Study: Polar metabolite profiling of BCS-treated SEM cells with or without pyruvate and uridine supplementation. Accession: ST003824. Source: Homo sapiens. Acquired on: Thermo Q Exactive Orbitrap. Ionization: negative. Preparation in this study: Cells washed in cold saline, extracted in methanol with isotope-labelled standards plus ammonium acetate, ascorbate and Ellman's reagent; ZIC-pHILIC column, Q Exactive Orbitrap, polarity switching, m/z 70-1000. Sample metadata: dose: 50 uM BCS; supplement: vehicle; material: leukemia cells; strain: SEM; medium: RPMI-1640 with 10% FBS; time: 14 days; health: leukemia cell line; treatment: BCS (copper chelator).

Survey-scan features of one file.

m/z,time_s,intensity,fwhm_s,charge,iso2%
381.044,599,1.4e6,10,1,-
391.033,600,3.0e6,18,-,-
408.047,600,2.1e6,18,-,-
87.009,601,5.5e6,4,-,-
383.047,603,2.1e6,18,1,-
101.024,603,1.7e6,68,-,-
426.057,603,1.6e6,17,-,-
401.058,605,3.5e6,16,1,-
419.068,605,2.5e6,15,-,-
191.020,606,2.4e7,25,1,2
209.030,606,8.5e6,21,-,-
409.043,606,8.2e6,18,-,-
427.054,606,6.5e6,17,1,6
426.022,606,5.8e6,14,1,4
87.009,606,5.6e6,4,1,-
365.054,606,1.8e6,9,1,-
347.043,606,1.3e6,9,1,-
394.966,607,1.1e7,3,1,9
147.030,607,3.3e7,15,1,1
129.019,607,1.8e7,18,-,-
117.019,607,7.9e6,10,1,-
111.009,607,3.3e6,24,-,-
99.009,607,2.9e6,20,1,-
101.024,607,1.6e6,21,-,-
606.075,612,3.7e6,11,1,5
94.981,613,3.4e6,171,-,-
145.014,619,2.5e6,14,1,-
163.025,621,3.5e6,12,1,-
207.015,621,2.8e6,12,1,-
75.009,621,2.7e6,15,1,-
173.009,638,1.6e6,24,1,8
105.019,638,1.6e6,17,-,-
394.965,639,5.0e6,3,1,8
317.032,639,2.0e6,8,1,3
133.014,641,2.8e7,12,1,1
179.056,641,2.2e7,12,1,1
91.022,641,2.6e6,17,-,-
321.064,641,2.5e6,8,1,-
96.970,641,2.4e6,18,-,-
168.991,645,1.5e6,11,-,-
424.026,655,6.3e6,13,1,-
261.948,656,1.8e6,15,-,-
207.015,656,1.6e7,15,1,2
91.022,656,2.8e6,12,-,-
135.030,658,7.3e7,18,1,1
423.023,659,4.5e7,14,-,-
422.027,659,1.1e7,14,-,-
505.988,662,1.4e7,13,1,4
263.475,662,2.4e6,13,2,-
565.049,662,2.3e6,11,-,-
426.022,662,1.3e6,14,-,-
527.957,665,4.0e6,13,1,-
91.022,671,2.6e6,14,-,-
132.030,673,2.0e7,11,1,1
175.036,673,1.8e7,11,1,1
391.032,676,1.8e6,9,1,3
91.022,685,2.9e6,26,-,-
88.988,699,2.7e6,6,-,-
165.041,702,6.3e6,17,1,1
209.030,702,2.9e6,15,1,2
394.965,703,3.3e6,3,1,9
88.988,706,1.6e7,8,1,1
288.950,708,1.5e6,11,-,-
91.022,713,2.5e6,18,-,-
96.960,719,1.9e6,9,-,-
123.999,720,1.5e6,9,-,-
154.014,723,2.7e6,12,1,-
482.961,723,2.0e6,14,1,3
394.965,725,3.0e6,3,1,8
191.020,729,7.4e6,12,1,1
197.975,734,1.7e6,17,-,-
213.982,737,3.6e6,17,1,5
110.991,737,1.6e6,17,1,-
197.987,739,4.4e8,15,1,5
153.997,739,9.0e7,15,1,4
123.999,739,1.2e7,17,1,5
106.996,739,7.6e6,15,1,7
108.004,739,2.7e6,9,-,-
394.965,740,2.2e6,3,1,9
152.989,740,5.9e6,15,1,12
197.977,740,2.9e6,15,-,-
151.994,740,2.3e6,17,1,32
122.991,740,2.2e6,14,-,-
197.979,742,2.5e6,11,-,-
169.992,743,1.8e6,24,-,-
94.981,745,2.7e6,12,-,-
286.068,748,1.3e6,9,1,3
304.079,749,5.3e6,10,1,-
129.019,749,2.1e6,18,1,-
173.009,749,2.0e6,12,1,-
216.015,768,1.7e6,22,1,-
320.063,820,4.2e6,9,1,3
302.052,820,2.2e6,9,1,2
173.104,847,2.7e6,22,-,-
91.022,850,1.9e6,8,-,-
91.022,859,1.8e6,6,-,-
91.022,872,2.2e6,23,-,-
91.022,896,1.7e6,6,-,-
91.022,904,1.9e6,11,-,-
410.960,917,5.9e6,17,1,7
